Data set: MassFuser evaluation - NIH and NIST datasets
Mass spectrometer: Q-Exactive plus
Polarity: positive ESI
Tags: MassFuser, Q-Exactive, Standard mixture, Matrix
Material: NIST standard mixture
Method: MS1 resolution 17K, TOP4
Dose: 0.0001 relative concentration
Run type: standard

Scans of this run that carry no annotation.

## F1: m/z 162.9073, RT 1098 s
strong (>30%): 105.034 121.017 139.027
medium (5-30%): 113.965 117.979 142.149

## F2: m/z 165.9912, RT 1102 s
strong (>30%): 84.960 124.087
medium (5-30%): 83.061 102.970 107.061 115.964 120.981 125.071 125.082 148.087
weak (<5%): 81.042 84.044 143.997 149.071

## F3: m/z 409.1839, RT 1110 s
strong (>30%): 57.070 116.053 172.116
medium (5-30%): 59.991 204.088
weak (<5%): 55.055 86.097 90.977 92.863 120.100 120.998 173.119 184.073 302.674

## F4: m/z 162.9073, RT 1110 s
strong (>30%): 105.034 121.016 139.027
medium (5-30%): 90.977 103.054 113.964 116.973 122.072 123.079 146.072 155.140 156.136

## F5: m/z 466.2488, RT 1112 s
strong (>30%): 55.935 90.948 113.964 141.959 159.969 338.190
medium (5-30%): 72.937 89.060 113.977 129.971 131.987 133.086 188.013 294.201

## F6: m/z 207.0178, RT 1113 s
strong (>30%): 115.964 133.975
medium (5-30%): 84.960 124.087 143.997 148.087 165.114 165.992 166.098 184.002 190.098
weak (<5%): 80.948 102.970 125.986

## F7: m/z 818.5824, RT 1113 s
strong (>30%): 184.074
medium (5-30%): 86.097 146.982
weak (<5%): 70.993 71.086 99.089 132.912 218.922 264.908 286.268 607.885 784.127

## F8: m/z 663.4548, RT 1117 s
strong (>30%): 57.070 327.078 383.143 439.203 495.265 551.328
medium (5-30%): 64.978 165.159 263.241 496.273 528.904 552.334 607.389

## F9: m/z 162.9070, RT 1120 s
strong (>30%): 105.034 113.964 121.016 122.071 139.027
medium (5-30%): 90.977 100.005 100.942 102.848 132.990

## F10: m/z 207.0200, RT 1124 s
strong (>30%): 115.964
medium (5-30%): 80.948 84.960 133.975 143.998 148.088 165.114 165.992 166.098 184.001
weak (<5%): 73.065 116.973 124.087 190.099

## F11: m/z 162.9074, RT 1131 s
strong (>30%): 105.034 121.016 139.027
medium (5-30%): 85.887 121.076 122.072 138.867

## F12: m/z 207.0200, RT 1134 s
strong (>30%): 115.964 133.975
medium (5-30%): 80.948 83.061 84.960 116.972 124.087 143.997 148.087 165.114 165.992 166.098 184.001 190.098

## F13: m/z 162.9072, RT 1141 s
strong (>30%): 90.977 105.034 121.017 122.071 136.087 139.028
medium (5-30%): 106.045 116.973

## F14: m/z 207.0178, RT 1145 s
strong (>30%): 115.964
medium (5-30%): 80.948 84.960 124.087 133.975 148.087 165.114 165.991 166.098 184.002 190.097
weak (<5%): 83.061 143.997 149.060

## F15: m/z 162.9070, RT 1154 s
strong (>30%): 90.977 105.034 121.016 122.072 139.027
medium (5-30%): 114.981 123.080

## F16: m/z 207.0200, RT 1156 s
strong (>30%): 115.964
medium (5-30%): 80.948 84.960 124.087 133.975 148.087 165.114 165.991 166.098 184.002 190.098
weak (<5%): 83.061 149.060 156.991

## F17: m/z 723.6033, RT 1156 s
strong (>30%): 723.603
medium (5-30%): 59.050 59.061 318.923 373.361 415.325 589.353
weak (<5%): 57.034 115.076 215.900 237.785 246.097

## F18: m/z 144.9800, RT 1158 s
strong (>30%): 121.966
medium (5-30%): 62.930 103.956
weak (<5%): 59.061 85.040 116.972 118.968 122.970 144.982

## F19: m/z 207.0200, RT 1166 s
strong (>30%): 115.964
medium (5-30%): 80.948 84.960 133.975 148.087 165.113 165.991 166.097 184.002 190.097
weak (<5%): 124.087 143.997 149.059 156.991

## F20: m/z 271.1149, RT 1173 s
strong (>30%): 271.115
medium (5-30%): 230.141
weak (<5%): 124.086 135.003 142.080

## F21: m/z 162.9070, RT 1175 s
strong (>30%): 90.977 105.034 121.016 122.072 139.027
medium (5-30%): 113.964 114.981 122.096

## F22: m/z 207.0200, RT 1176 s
strong (>30%): 115.964 133.975
medium (5-30%): 80.948 84.960 116.972 148.087 165.114 165.991 166.098 184.002
weak (<5%): 124.087 149.060 149.071 156.991

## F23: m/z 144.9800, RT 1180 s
strong (>30%): 121.966
medium (5-30%): 62.930 103.956
weak (<5%): 59.061 85.040 116.972 118.968 122.970 144.982

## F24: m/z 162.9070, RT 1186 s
strong (>30%): 90.977 105.034 121.016 122.072 139.027
medium (5-30%): 113.964 117.980 121.076

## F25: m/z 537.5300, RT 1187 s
strong (>30%): 281.296 282.279
medium (5-30%): 283.283 299.307
weak (<5%): 63.995 152.109 154.938 244.190 245.303 282.307 346.797 352.327 537.535

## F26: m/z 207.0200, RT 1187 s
strong (>30%): 115.964 133.975
medium (5-30%): 80.948 124.087 148.087 165.114 165.991 184.002
weak (<5%): 83.060 84.960 116.972 156.991 166.097 190.098

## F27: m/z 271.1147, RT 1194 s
strong (>30%): 271.115
medium (5-30%): 135.003
weak (<5%): 62.049 64.978 65.882 126.036 148.087 159.104 177.105 220.895 225.111

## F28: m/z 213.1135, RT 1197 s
strong (>30%): 213.114
weak (<5%): 51.933 88.076 94.065 121.957 149.941 200.905

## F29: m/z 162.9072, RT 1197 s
strong (>30%): 90.977 121.016 139.027
medium (5-30%): 71.086 91.014 105.034 121.077 122.072 122.084 123.079

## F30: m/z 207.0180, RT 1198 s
strong (>30%): 115.964 133.975
medium (5-30%): 80.948 124.087 148.087 165.114 165.991 166.097 184.002
weak (<5%): 83.061 84.960 116.972 156.991 190.098

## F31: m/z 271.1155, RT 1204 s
strong (>30%): 271.115
medium (5-30%): 135.003
weak (<5%): 64.978 124.087 225.110 230.140

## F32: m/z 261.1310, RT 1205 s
strong (>30%): 261.131
medium (5-30%): 58.066 80.948 90.977 194.011
weak (<5%): 90.889 107.967 176.000 233.188

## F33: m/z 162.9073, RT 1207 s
strong (>30%): 90.977 121.017 139.027
medium (5-30%): 52.930 55.921 105.034 117.980 121.076 122.071 122.084 123.080

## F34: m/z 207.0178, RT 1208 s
strong (>30%): 115.964
medium (5-30%): 80.948 133.975 165.114 165.991 166.098 184.002
weak (<5%): 73.065 83.061 116.972 124.087 148.087 156.992 190.098

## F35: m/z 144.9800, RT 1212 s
strong (>30%): 121.966
medium (5-30%): 62.930 103.956
weak (<5%): 59.061 85.040 116.972 118.968 122.970 144.982

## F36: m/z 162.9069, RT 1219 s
strong (>30%): 90.977 121.016 122.071 139.027
medium (5-30%): 113.964 122.084 122.096 123.079 135.091 137.908

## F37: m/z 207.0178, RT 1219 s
strong (>30%): 115.964
medium (5-30%): 80.948 124.087 133.975 148.087 165.114 165.991 166.098 184.002
weak (<5%): 83.061 84.960 116.973 156.992 190.099

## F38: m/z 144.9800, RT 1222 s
strong (>30%): 121.966
medium (5-30%): 62.930 103.956
weak (<5%): 59.061 85.040 116.972 118.968 122.970 144.982

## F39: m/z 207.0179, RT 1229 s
strong (>30%): 115.964 133.975
medium (5-30%): 80.948 124.087 148.087 165.114 165.991 166.097 184.002
weak (<5%): 73.065 83.061 116.972 156.990 190.097

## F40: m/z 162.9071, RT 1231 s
strong (>30%): 90.977 121.016 122.071 139.026
medium (5-30%): 74.942 115.157 122.084

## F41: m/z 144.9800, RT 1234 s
strong (>30%): 121.966
medium (5-30%): 62.930 103.956
weak (<5%): 59.061 80.940 85.040 116.972 118.968 122.970 144.982

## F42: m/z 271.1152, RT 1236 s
strong (>30%): 271.115
medium (5-30%): 135.003 230.140
weak (<5%): 62.982 124.087

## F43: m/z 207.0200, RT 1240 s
strong (>30%): 115.964 133.975
medium (5-30%): 80.948 116.972 124.088 148.088 156.991 165.114 165.991 166.098 184.002 190.099
weak (<5%): 81.043 83.061

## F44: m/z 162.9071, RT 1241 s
strong (>30%): 90.977 121.016 122.071 139.027
medium (5-30%): 72.073 75.924 86.113 105.034 118.145 121.077 122.084 123.079 135.003

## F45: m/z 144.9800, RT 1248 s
strong (>30%): 121.966
medium (5-30%): 62.930 103.956
weak (<5%): 59.061 85.040 116.972 118.967 122.970 144.982

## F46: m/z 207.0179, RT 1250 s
strong (>30%): 115.964 165.114
medium (5-30%): 80.948 124.087 133.975 148.087 165.991 166.097 184.002 190.098
weak (<5%): 116.053 116.972 138.980 149.071

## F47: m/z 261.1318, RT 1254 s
strong (>30%): 261.131
medium (5-30%): 107.967 194.011
weak (<5%): 58.066 97.871 134.095 245.153

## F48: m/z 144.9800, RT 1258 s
strong (>30%): 121.966
medium (5-30%): 62.930 103.956
weak (<5%): 85.040 116.972 122.970 144.982

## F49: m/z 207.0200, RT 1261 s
strong (>30%): 115.964 133.975 165.114
medium (5-30%): 80.948 83.061 124.087 148.087 165.992 166.098 184.002 190.098
weak (<5%): 58.066 149.071 156.991

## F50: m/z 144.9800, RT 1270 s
strong (>30%): 121.966
medium (5-30%): 62.930 103.956
weak (<5%): 85.040 116.972 122.970 144.982

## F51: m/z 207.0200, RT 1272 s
strong (>30%): 115.964 165.114
medium (5-30%): 80.948 83.061 124.088 133.975 148.088 166.098 184.001 190.098
weak (<5%): 58.066 73.065 149.071 165.992

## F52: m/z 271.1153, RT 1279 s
strong (>30%): 271.115
medium (5-30%): 135.003
weak (<5%): 178.062 225.110 230.140 231.172

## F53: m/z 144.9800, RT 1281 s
strong (>30%): 121.966
medium (5-30%): 62.930 103.956
weak (<5%): 122.970 144.982

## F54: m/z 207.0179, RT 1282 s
strong (>30%): 115.964 165.114
medium (5-30%): 80.948 133.975 148.088 149.072 165.991 166.099 184.001
weak (<5%): 73.065 83.061 116.973 124.087 190.099

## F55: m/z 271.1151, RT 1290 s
strong (>30%): 271.115
medium (5-30%): 135.003 230.140
weak (<5%): 65.945 76.976 118.841 124.087 162.999 225.110

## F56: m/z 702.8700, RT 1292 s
strong (>30%): 90.977 158.964 226.952
medium (5-30%): 362.926
weak (<5%): 73.028 180.965 204.766 307.755 368.792 636.716

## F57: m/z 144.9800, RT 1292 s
strong (>30%): 121.966
medium (5-30%): 62.930 103.956
weak (<5%): 122.970 144.982

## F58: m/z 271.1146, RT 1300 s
strong (>30%): 135.003 271.115
weak (<5%): 132.853 162.999 214.856 225.109

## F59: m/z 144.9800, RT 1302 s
strong (>30%): 121.966
medium (5-30%): 62.929 103.956
weak (<5%): 80.939 122.970 144.982

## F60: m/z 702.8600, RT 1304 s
strong (>30%): 90.977 158.965 226.952
medium (5-30%): 362.927
weak (<5%): 124.131 221.818 357.745 403.229 439.132
